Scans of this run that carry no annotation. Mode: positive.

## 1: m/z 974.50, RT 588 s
964.5938 100
970.3173 65
964.3529 64
963.3429 60
964.1121 58
968.3461 57
960.5790 57
967.3224 56
964.8442 49
969.8539 48
968.6037 47
968.8469 47
955.5760 47
967.8367 45
968.1088 45
960.8405 43
963.5836 42
966.8439 41

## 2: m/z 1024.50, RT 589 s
1006.5147 100
1019.5853 75
1022.5747 59
1002.3637 58
1019.3449 57
1020.6019 54
1019.8715 54
1006.0089 52
1003.5910 51
1006.9962 49
1020.3893 47
1018.8503 47
1001.8714 47
1011.1094 45
1020.1124 44
1009.5867 42
1000.6145 42
1013.0822 41

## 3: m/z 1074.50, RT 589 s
1051.3112 100
1065.5446 81
1051.0685 80
1051.5813 58
1056.5740 57
1070.5637 51
1061.0405 50
1058.0985 50
1053.5803 49
1056.8132 49
1071.5457 48
1062.3193 46
1054.6320 45
1052.6145 44
1057.3108 43
1066.5358 42
1052.0704 42
1057.6105 39

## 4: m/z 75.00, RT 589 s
59.0504 100
61.0396 21
69.0454 17
60.0534 13
72.0421 12
53.0030 11
70.0667 8
60.0819 8
53.0385 8
72.0825 8
55.0542 5
50.0122 4
56.0498 4
70.0459 4
58.0654 4
54.0346 3
73.0654 2
65.0350 2

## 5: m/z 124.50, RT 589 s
118.0846 100
58.0641 46
73.0635 39
59.0490 34
121.0275 33
65.0374 28
72.0812 26
70.0649 23
77.0373 20
84.0432 20
91.0529 16
108.0812 16
120.0811 14
59.0731 13
116.0672 12
107.0719 12
122.0628 12
55.0535 11

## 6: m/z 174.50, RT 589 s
162.1110 100
149.0210 85
163.1299 75
146.0583 72
130.0652 60
163.0380 58
135.0433 49
73.0642 46
153.1242 42
135.0975 42
118.0849 41
157.0913 40
107.0804 40
156.0860 38
167.0757 38
89.0589 38
133.0643 36
55.0538 36

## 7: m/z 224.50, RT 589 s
205.1602 100
149.0250 93
73.0647 51
220.1793 44
159.0658 35
217.1065 34
160.9914 34
215.1279 31
155.0884 30
181.0877 29
165.0556 28
91.0555 26
129.0693 26
93.0701 25
207.1619 24
177.1286 24
163.0398 23
191.0998 22

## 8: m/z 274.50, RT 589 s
149.0239 100
150.0274 14
205.0860 11
240.1604 7
201.0488 7
198.9568 5
217.9918 4
160.9931 4
121.0288 4
258.1137 4
261.0871 3
221.1208 3
270.2788 3
255.1263 3
235.1297 3
229.1438 3
57.0701 3
253.1115 3

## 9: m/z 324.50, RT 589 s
198.9582 100
301.1366 99
313.1579 75
321.1357 75
317.1142 62
313.2148 61
199.1706 60
112.8969 60
182.9814 52
283.2325 50
223.0639 50
297.1585 47
133.0871 44
167.0081 43
199.0964 41
319.1329 41
255.1143 40
287.1209 40

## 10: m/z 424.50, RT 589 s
411.1479 100
421.2066 77
419.2238 65
112.8957 56
221.0844 55
295.1017 54
235.1321 50
405.2496 48
149.0233 48
414.2457 47
409.1828 43
253.1442 42
198.9567 39
413.1652 38
342.0216 36
177.1068 36
409.2617 35
277.1286 34

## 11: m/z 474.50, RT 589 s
341.0223 100
445.1193 82
429.0833 55
133.0866 41
221.0841 40
147.0668 37
447.1199 37
471.2184 36
342.0215 35
430.0938 35
446.1195 32
207.0340 29
453.2107 28
343.0169 26
455.2236 24
177.1118 23
431.0866 22
89.0588 22

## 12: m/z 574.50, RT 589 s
565.2542 100
560.3033 90
331.2229 80
313.2111 66
567.2651 42
561.3116 37
367.2476 36
389.2263 33
349.2370 32
295.2041 31
566.2752 30
569.3082 24
551.2538 23
133.0843 22
564.3488 20
507.2592 19
559.4775 19
543.2900 18

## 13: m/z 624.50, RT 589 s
610.1880 100
611.1879 73
613.3220 68
619.3876 52
355.0685 49
612.1884 41
603.2145 34
620.3852 31
617.4656 31
601.2690 28
611.3001 27
602.2556 25
613.1870 24
608.3778 23
615.4343 21
614.3290 20
356.0719 19
619.1882 18

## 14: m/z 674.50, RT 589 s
657.3445 100
658.3385 40
671.3244 36
663.4150 34
664.4082 33
655.3140 32
659.3435 24
669.3109 16
650.4016 14
652.4171 13
672.3990 12
670.3073 11
672.3300 11
133.0856 11
429.0938 10
667.3676 8
661.3865 8
430.0966 8

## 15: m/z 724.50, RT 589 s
701.3715 100
702.3765 37
717.3660 22
715.3447 21
713.3361 16
718.3709 16
699.2849 16
716.4301 15
703.3782 15
708.4241 14
721.2893 12
698.7924 11
711.3301 8
716.3538 8
720.4109 7
719.2555 7
718.2630 7
716.9385 7

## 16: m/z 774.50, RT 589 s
759.3763 100
761.3892 96
760.4635 70
759.8813 65
771.4336 57
760.3761 50
760.9600 50
751.9292 47
770.9276 44
753.3012 40
757.3616 39
762.9127 38
761.4598 36
763.4062 36
133.0843 36
760.2384 34
752.4065 34
762.4390 31

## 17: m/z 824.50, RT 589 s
803.4022 100
805.4199 62
803.9043 58
801.4089 53
804.4061 48
816.1018 37
815.4740 34
814.9681 34
821.5013 32
808.8344 30
816.3137 29
807.4174 25
820.4747 25
802.4069 24
817.3917 24
810.6803 23
824.5046 23
819.3181 22

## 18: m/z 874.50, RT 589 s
868.4878 100
869.4600 98
853.0276 93
853.2896 93
863.7455 87
859.3367 87
862.5375 85
860.7436 83
863.5071 83
859.7819 83
872.5291 82
871.5083 81
861.3126 81
862.2977 79
852.5162 79
870.2962 78
837.2071 76
850.2886 74

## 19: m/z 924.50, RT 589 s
904.8181 100
908.8328 88
909.3079 71
922.5498 69
909.0682 69
912.5588 67
903.5552 67
905.3359 65
918.8116 64
914.8140 64
906.2581 64
922.3061 60
909.5439 59
915.4269 58
911.8103 56
905.8179 56
904.3216 56
908.5675 55

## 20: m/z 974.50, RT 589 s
964.0865 100
961.5911 86
964.5987 85
964.3391 84
951.5668 83
964.8478 79
970.3296 70
961.0862 65
960.0963 65
960.5976 62
961.3098 60
936.5797 59
956.5956 59
958.5611 56
970.5920 55
968.0960 55
966.8229 55
959.8306 55

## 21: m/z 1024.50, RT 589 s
1021.5165 100
1006.5218 93
1005.5817 77
1006.0010 61
1001.6388 55
1013.3255 55
1006.9875 51
1020.8766 50
1011.5873 49
1009.0731 48
1004.6023 48
1015.8834 44
1009.3013 44
1015.5808 40
1019.8945 40
1019.1226 39
1002.6038 39
1015.4057 38

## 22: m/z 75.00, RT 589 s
59.0494 100
69.0432 22
61.0352 20
60.0800 11
53.0025 9
60.0494 7
70.0617 6
56.0489 5
54.0389 4
53.0366 4
52.0287 4
55.0532 4
72.0479 2
65.0379 2
63.9893 2
58.8694 2
58.0630 2
58.0268 1

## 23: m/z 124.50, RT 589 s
118.0885 100
58.0661 90
59.0499 49
73.0652 47
91.0549 36
65.0393 31
121.0294 28
55.0547 26
70.0672 25
72.0813 24
59.0709 23
79.0550 23
114.0928 23
92.0506 20
93.0590 18
108.0879 18
77.0398 17
107.0790 15

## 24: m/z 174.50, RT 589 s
149.0237 100
162.1149 90
146.0600 53
130.0618 53
135.0472 48
163.0430 46
135.1024 40
130.0890 39
163.1329 38
115.0534 35
132.0482 33
73.0658 32
157.0910 32
128.0617 31
59.0503 30
121.0830 29
170.0968 29
148.0741 28

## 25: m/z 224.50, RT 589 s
205.1591 100
149.0243 89
73.0652 38
215.1310 35
220.1830 31
160.9927 30
165.0575 27
217.1109 24
145.1024 24
177.0573 21
219.1743 20
69.0696 20
93.0702 19
203.1428 19
206.1594 18
159.0651 17
141.0028 17
111.1183 16

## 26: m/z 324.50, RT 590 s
301.1427 100
311.1457 55
198.9539 45
182.9812 45
317.1165 45
269.0418 41
160.9894 37
321.1325 32
255.1033 31
112.8958 30
163.0842 30
313.2131 29
297.1703 29
133.0845 29
241.0919 29
315.1751 28
177.1109 27
89.0584 26

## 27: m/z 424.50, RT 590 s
411.1443 100
112.8958 87
409.1886 85
405.2190 81
403.1442 68
421.2134 61
412.1463 52
295.1030 50
133.0878 49
405.1411 49
171.1337 46
389.2176 44
415.2066 44
149.0233 43
253.1406 40
414.2553 40
147.0683 39
401.2325 39

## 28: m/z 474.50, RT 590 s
445.1239 100
341.0205 88
429.0877 86
133.0873 61
446.1281 38
430.0941 35
447.1251 33
453.2109 31
459.1743 31
469.2069 31
462.1569 30
342.0229 30
461.2159 29
464.1969 28
89.0603 27
343.0152 26
455.2384 25
369.1250 24

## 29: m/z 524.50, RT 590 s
281.0513 100
133.0850 68
89.0604 43
415.0356 40
519.2244 35
282.0529 34
505.2310 33
503.1021 32
177.1118 30
509.2626 29
521.2285 27
504.1059 27
516.3106 26
519.1396 25
507.3115 23
520.1471 22
521.9868 21
415.2502 21

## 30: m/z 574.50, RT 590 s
565.2599 100
560.3053 92
331.2267 90
313.2166 71
569.2881 54
567.2797 53
551.2449 45
133.0848 43
349.2345 39
561.3117 36
571.2735 33
389.2294 33
566.2657 30
553.2619 30
367.2493 29
559.3204 25
564.3538 24
295.2071 23

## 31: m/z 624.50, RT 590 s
610.1802 100
611.1887 58
355.0676 55
619.3896 45
613.3158 45
612.1848 37
603.2206 36
611.2918 33
601.2672 29
608.3782 28
617.4722 24
609.3045 23
620.3916 21
615.4520 21
607.2571 21
618.4844 19
607.3717 18
356.0709 18

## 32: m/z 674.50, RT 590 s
657.3499 100
663.4151 37
671.3240 30
658.3431 30
655.3182 28
669.3177 27
664.4130 20
659.3496 16
133.0863 14
667.2798 13
650.4032 12
653.3345 12
672.4065 10
662.3740 10
656.3513 10
652.4160 10
670.3204 10
663.2573 9

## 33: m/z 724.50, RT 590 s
701.3687 100
702.3732 38
715.3505 24
703.3720 20
713.3389 16
717.3713 14
718.3836 14
716.4306 13
716.3563 11
699.2877 11
698.7858 11
699.7888 8
704.8885 8
714.3386 8
133.0874 7
716.9392 7
707.3851 7
707.1970 7

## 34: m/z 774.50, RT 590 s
761.3903 100
757.3647 89
759.3812 86
760.3832 57
771.4409 56
770.9319 54
760.4623 52
760.9718 45
762.4049 45
771.9017 37
752.4444 34
759.8719 33
763.3812 31
752.9540 29
772.4681 28
761.2384 28
759.2201 27
768.2584 27

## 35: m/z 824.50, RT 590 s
803.3990 100
805.4165 69
804.4094 68
806.4230 53
810.4962 51
801.4518 45
803.8962 41
821.2983 40
801.3802 36
804.9822 35
817.4152 34
816.4612 29
804.9026 29
808.8370 29
807.4551 28
816.1063 28
822.0118 26
801.6797 26

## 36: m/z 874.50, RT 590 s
853.2864 100
854.5186 87
851.5080 71
865.4481 71
870.5458 70
863.3281 66
863.5001 66
872.5344 60
865.7587 57
860.5355 56
854.0214 55
842.2703 54
865.0300 54
857.4040 53
854.7216 53
861.2902 52
852.4834 51
860.2957 49

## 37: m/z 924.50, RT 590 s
908.8135 100
922.0236 94
914.5461 88
908.2942 80
915.0361 79
904.5446 77
915.3062 75
909.0601 70
905.3259 66
918.5548 62
903.3471 61
901.4119 60
909.5434 59
902.3342 58
919.8116 57
906.1995 57
902.5319 57
913.7977 54

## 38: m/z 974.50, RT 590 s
964.5978 100
964.3503 91
965.0925 83
968.0916 72
953.5594 69
948.5711 66
970.3383 62
971.3430 62
964.0893 61
964.8510 58
968.5854 58
967.0907 58
969.5875 54
959.8547 54
961.3082 54
960.3346 54
965.5777 53
952.8219 52

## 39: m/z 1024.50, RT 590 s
1006.4978 100
1021.5157 84
1020.1192 83
1005.9770 71
1019.6123 70
1019.3560 57
1001.5891 56
1018.3740 55
1005.3669 55
1022.5922 53
1003.1127 52
1007.3377 51
1019.8429 49
1018.8912 49
992.1109 47
1005.8474 46
1001.3142 46
996.3647 46

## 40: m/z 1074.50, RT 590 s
1051.3300 100
1051.8284 76
1051.5701 75
1061.0796 69
1052.5677 64
1071.5724 60
1066.5432 60
1065.5529 59
1070.5847 58
1051.0753 57
1069.5934 55
1061.8208 52
1052.0825 52
1056.5518 50
1056.8143 49
1057.6100 47
1050.8203 46
1065.8290 45

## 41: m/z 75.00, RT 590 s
59.0492 100
69.0439 18
52.9997 17
58.0606 15
61.0396 12
72.0789 11
70.0636 10
60.0464 7
67.0503 6
58.0239 6
73.0638 5
54.0368 5
60.0794 4
65.0379 4
57.0360 4
57.0542 4
50.0150 3
53.0387 2

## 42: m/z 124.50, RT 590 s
118.0861 100
59.0497 59
58.0650 45
121.0295 44
65.0387 33
73.0647 31
70.0661 29
55.0541 27
77.0375 24
91.0547 23
79.0545 21
69.0702 20
72.0807 18
67.0551 18
59.0713 17
58.0322 15
84.0460 15
94.0644 14

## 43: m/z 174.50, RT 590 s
149.0230 100
162.1143 83
146.0586 75
93.0717 57
163.0390 56
157.0909 48
135.0443 46
163.1220 40
105.0723 33
77.0392 33
133.0643 31
130.0650 31
142.0664 29
170.0949 29
156.0779 28
165.0610 28
73.0654 28
119.0853 27

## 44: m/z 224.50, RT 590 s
205.1592 100
149.0234 95
215.1277 54
220.1795 40
160.9905 33
73.0642 33
159.0666 32
207.1600 30
177.1265 27
91.0552 27
206.1635 26
167.0069 25
125.0934 24
195.1245 23
133.1023 22
203.0508 22
131.0858 22
129.0695 22

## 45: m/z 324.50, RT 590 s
301.1424 100
317.1187 94
198.9565 64
160.9902 63
187.0918 60
182.9837 55
223.0647 54
319.1237 52
112.8954 51
321.1280 51
285.0855 49
305.1098 48
302.1647 46
167.0071 45
297.1483 45
313.1063 44
202.1024 44
197.9276 42

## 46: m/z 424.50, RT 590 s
411.1414 100
409.1812 93
414.2692 63
327.1586 57
221.0817 56
405.1902 56
207.0370 55
253.1450 49
149.0249 49
407.1880 46
133.0884 45
385.1298 41
410.2088 39
403.1230 39
419.2215 36
112.8952 33
415.1583 33
405.1328 33

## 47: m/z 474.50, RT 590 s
341.0180 100
429.0911 66
445.1166 65
464.1935 48
446.1200 38
147.0642 33
133.0859 32
342.0193 30
430.0896 28
453.2074 26
462.1426 26
463.1443 26
112.8952 26
281.0513 24
221.0833 23
455.2171 23
343.0199 22
469.2026 21

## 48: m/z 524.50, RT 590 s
281.0501 100
133.0833 67
503.1042 42
509.2613 42
519.2178 38
519.1423 36
516.3067 31
89.0584 31
504.1060 30
177.1127 30
520.3292 27
522.3231 26
507.2998 24
415.0427 22
521.2196 22
522.6567 22
282.0514 21
504.2923 20

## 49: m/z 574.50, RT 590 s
560.3061 100
565.2659 91
331.2296 79
313.2187 68
567.2729 67
569.2960 54
551.2538 51
561.3129 46
349.2378 41
295.2090 36
564.3596 33
389.2322 31
566.2710 31
562.3151 28
553.2673 26
568.2746 23
314.2238 23
559.3309 22

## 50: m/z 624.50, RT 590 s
610.1852 100
355.0700 72
611.1848 68
612.1836 53
603.2198 38
608.3770 38
613.3162 37
619.3846 33
613.4296 28
611.3105 28
356.0692 26
617.4760 26
601.2677 24
620.3813 22
618.4840 20
613.1802 20
609.3088 18
221.0834 17

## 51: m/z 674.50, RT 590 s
657.3452 100
663.4163 49
658.3423 45
671.3284 34
669.3144 22
672.3696 20
655.3485 19
659.3561 17
664.4169 16
650.3996 14
653.3246 14
652.3905 13
660.3364 12
177.1021 11
429.0906 10
651.3377 10
355.0733 9
651.3911 9

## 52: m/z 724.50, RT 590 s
701.3702 100
702.3700 48
717.3622 21
715.3450 19
703.3784 18
713.3305 16
718.3796 13
699.2863 10
721.4288 10
177.0870 10
710.2800 10
716.3515 9
716.4285 9
716.9269 9
714.3615 9
717.7690 8
704.8862 8
699.7758 8

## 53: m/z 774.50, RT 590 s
759.3746 100
760.4573 68
761.3947 66
759.8823 50
757.3585 50
770.9073 46
751.3761 44
760.9684 44
762.4043 43
771.4254 40
758.2150 36
759.2317 34
771.8712 33
769.3665 31
764.4394 29
760.3786 28
765.4583 28
752.4399 28

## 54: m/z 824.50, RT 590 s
803.4041 100
805.4196 73
801.3842 63
804.4053 62
803.9114 60
820.4802 50
807.4413 50
816.6992 46
815.4691 41
818.4478 36
814.5799 33
810.9004 33
808.8708 31
807.9465 31
806.4211 30
803.3109 29
804.4741 28
824.5046 28

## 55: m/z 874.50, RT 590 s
860.5278 100
857.7319 98
853.7842 98
872.5313 95
855.3677 72
853.2769 71
846.0118 67
866.4858 66
868.5249 65
867.7525 64
854.9169 64
867.5254 63
871.4414 60
856.3069 60
861.4190 59
859.0096 55
854.4977 54
869.5146 53

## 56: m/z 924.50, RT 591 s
912.5702 100
908.2957 98
908.8153 92
909.0690 90
908.5601 90
917.4758 85
903.3246 82
909.3162 79
909.8008 75
910.2998 75
922.0190 74
904.5593 70
903.5526 69
912.3126 67
913.5441 67
913.1111 67
911.8062 66
920.5466 65

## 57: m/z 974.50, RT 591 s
964.6014 100
964.3464 84
965.0851 67
946.5604 55
964.0870 49
964.8469 48
962.3321 48
965.3390 47
966.5831 46
957.5511 46
952.8198 44
951.2990 44
968.1007 44
961.0859 42
954.8223 39
955.3094 38
966.0640 37
965.4539 37

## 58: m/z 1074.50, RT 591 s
1051.3224 100
1051.8369 78
1051.0688 62
1051.5779 62
1061.3170 62
1052.0801 59
1061.0708 48
1065.5497 43
1052.3146 42
1069.5746 39
1062.0790 38
1056.3151 38
1058.5764 35
1052.5668 35
1056.8485 33
1055.3695 31
1054.3905 31
1066.8213 29

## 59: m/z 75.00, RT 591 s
59.0489 100
60.0546 16
53.0010 16
61.0361 15
69.0432 10
53.0396 8
72.0791 8
70.0635 8
60.0801 7
72.0426 6
55.0524 5
58.0630 4
51.0233 3
56.0462 3
52.0273 3
65.0366 3

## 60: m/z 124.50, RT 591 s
118.0868 100
58.0656 52
59.0503 29
65.0391 29
73.0659 26
70.0666 25
72.0813 23
121.0307 23
107.0724 22
59.0728 21
122.0933 18
114.0703 18
93.0585 16
108.0831 16
114.0937 16
84.0474 15
83.0519 14
77.0394 14

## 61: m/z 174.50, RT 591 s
149.0220 100
162.1111 79
146.0589 78
130.0628 66
163.0369 54
135.0966 44
135.0410 43
163.1277 41
59.0485 40
165.0587 38
129.0686 37
133.0618 36
107.0834 35
170.0956 35
91.0530 35
117.0616 34
148.0759 33
172.1107 32

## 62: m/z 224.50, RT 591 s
149.0221 100
205.1580 94
215.1275 59
220.1824 40
160.9896 35
159.0647 35
145.0993 27
73.0635 23
140.9981 22
217.1026 21
173.0820 20
188.0711 20
79.0538 19
167.0054 19
129.0670 19
165.0549 18
93.0679 18
198.1502 18

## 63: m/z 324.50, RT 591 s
255.1159 100
301.1324 96
160.9925 51
303.1082 42
112.8954 34
198.9581 33
171.1010 33
305.1473 33
177.1215 30
302.1107 29
269.0437 26
321.1297 25
302.1459 24
257.1367 23
114.8943 21
227.1180 21
223.1299 21
250.9948 21

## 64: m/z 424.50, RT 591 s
207.0323 100
112.8924 98
411.1443 88
419.1667 85
221.0842 80
409.1901 72
404.1075 62
133.0837 60
295.1054 55
385.1522 51
407.2111 51
297.0974 50
198.9546 49
403.1532 49
369.1192 49
401.1801 48
149.0205 47
421.2319 46

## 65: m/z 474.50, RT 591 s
445.1177 100
341.0159 85
429.0884 71
446.1191 49
465.2196 39
221.0829 35
447.1204 32
147.0635 29
133.0820 29
369.1211 29
343.0154 26
459.1888 25
454.2017 24
430.0847 24
459.2751 23
207.0307 23
471.2032 23
453.2035 23

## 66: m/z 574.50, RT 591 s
560.3157 100
331.2285 95
567.2887 94
565.2636 93
313.2187 63
295.2085 49
564.3604 46
349.2366 42
553.3168 40
133.0880 38
551.2566 37
569.2929 36
389.2312 30
552.2754 28
559.3383 27
554.2156 24
507.2665 23
314.2214 23

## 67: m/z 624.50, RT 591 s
610.1885 100
613.3195 92
611.1871 72
355.0711 67
603.2261 63
612.1772 61
617.4775 59
619.3932 57
611.2739 51
614.3203 45
619.1965 43
604.3636 37
619.4903 33
608.3805 32
620.3922 32
618.4916 32
601.2681 31
133.0869 30

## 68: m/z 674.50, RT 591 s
657.3463 100
663.4148 48
671.3221 47
658.3565 33
664.4045 25
659.3494 24
655.3384 24
669.3121 24
672.3460 18
651.2739 16
652.4047 16
133.0857 13
667.2946 12
656.3079 11
177.0898 10
663.2806 10
666.2878 10
429.0876 10

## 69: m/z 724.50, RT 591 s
701.3709 100
702.3737 39
703.3714 23
715.3417 21
713.3292 20
717.3609 16
716.3531 9
704.3767 7
718.3745 7
705.3933 6
716.4284 5
133.0833 5
698.7849 5
721.3801 5
716.9379 5
708.4049 5
699.2835 5
707.3411 4

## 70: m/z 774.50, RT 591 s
759.3832 100
757.3639 84
763.4066 80
761.3881 78
771.4189 67
762.4140 64
751.3904 64
771.9034 62
760.3983 59
759.8849 58
752.4520 57
760.9573 52
751.9351 46
772.4161 45
762.0721 45
767.3288 45
759.2399 43
754.4537 42

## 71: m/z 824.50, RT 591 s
803.3939 100
805.4150 67
806.4373 47
803.9031 47
801.3853 42
815.9344 41
815.4549 40
804.4000 40
814.9544 36
817.4308 35
818.4756 35
804.4828 33
811.2899 30
816.1079 27
816.3003 26
820.8775 26
804.9872 25
817.9503 25

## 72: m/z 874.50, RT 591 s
860.5201 100
859.5155 77
853.5344 70
858.9882 66
864.5104 63
854.7620 61
858.3434 60
853.0322 60
872.5567 58
868.7469 57
870.4473 55
853.1324 54
851.4822 54
866.1377 53
865.4510 53
856.0201 53
858.5292 52
853.2869 51

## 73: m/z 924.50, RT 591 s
908.2795 100
908.5375 99
909.0663 94
908.8049 92
918.5514 85
919.5414 67
903.3251 61
916.5637 59
904.5306 59
912.5534 58
915.7936 57
904.8027 52
902.5447 51
910.9171 51
912.2982 50
919.0658 50
921.7983 49
909.3153 48

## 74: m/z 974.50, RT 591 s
964.5966 100
964.3526 81
960.5951 73
964.8433 63
968.1085 63
955.8174 57
969.3376 56
952.0605 56
950.5673 55
970.2618 54
971.4225 53
970.5780 53
954.5831 53
960.8050 53
951.2708 51
946.0709 51
966.4688 50
956.5573 50

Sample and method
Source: Homo sapiens
Acquired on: TripleTOF 5600+
Study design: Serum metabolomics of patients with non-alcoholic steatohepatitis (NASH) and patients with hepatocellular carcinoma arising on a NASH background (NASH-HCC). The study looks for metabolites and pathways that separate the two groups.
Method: SWATH positive mode
Material: serum
Clinical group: NASH with hepatocellular carcinoma
Study: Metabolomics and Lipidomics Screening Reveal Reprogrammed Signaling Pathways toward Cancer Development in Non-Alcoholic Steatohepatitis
